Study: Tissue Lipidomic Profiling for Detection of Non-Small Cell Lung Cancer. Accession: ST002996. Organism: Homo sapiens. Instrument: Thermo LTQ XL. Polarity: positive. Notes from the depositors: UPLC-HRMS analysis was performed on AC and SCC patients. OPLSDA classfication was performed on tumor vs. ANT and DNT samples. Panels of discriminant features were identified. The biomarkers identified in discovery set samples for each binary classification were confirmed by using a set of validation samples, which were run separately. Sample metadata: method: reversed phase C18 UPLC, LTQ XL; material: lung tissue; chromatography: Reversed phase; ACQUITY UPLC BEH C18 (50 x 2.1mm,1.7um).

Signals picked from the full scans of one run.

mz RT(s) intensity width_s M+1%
725.6681 613 9.9e3 10 -
809.5639 613 9.8e3 15 -
737.2908 613 9.7e3 16 -
731.8821 613 9.3e3 16 -
818.2067 613 9.2e3 13 -
845.3629 613 9.2e3 13 -
855.5705 613 9.0e3 10 -
764.6214 613 8.8e3 15 -
737.3928 613 8.2e3 13 -
759.9708 613 8.0e3 10 -
854.4388 613 8.0e3 10 -
733.7798 613 7.8e3 13 -
763.6656 613 7.7e3 15 -
816.0329 613 7.6e3 13 -
808.5229 613 6.9e3 13 -
848.8358 613 6.8e3 16 -
842.0353 613 6.1e3 13 -
846.4773 613 5.5e3 13 -
766.5410 613 5.4e3 12 -
752.5645 614 4.1e4 10 52
196.7795 614 3.6e4 17 -
787.7045 614 2.4e4 8 39
196.6544 614 2.2e4 10 -
787.7321 614 2.0e4 7 40
786.3628 614 1.7e4 8 228
841.5811 614 1.7e4 7 -
786.3291 614 1.7e4 7 104
786.8945 614 1.4e4 10 51
786.2543 614 1.4e4 7 152
786.8805 614 1.4e4 7 60
788.9679 614 1.3e4 16 -
786.9634 614 1.3e4 7 -
786.2647 614 1.2e4 11 51
763.4536 614 1.1e4 17 44
787.8974 614 1.1e4 8 -
787.7986 614 1.1e4 7 -
786.2753 614 1.0e4 11 58
787.4099 614 9.6e3 5 121
786.9123 614 9.1e3 10 181
787.8649 614 8.9e3 7 -
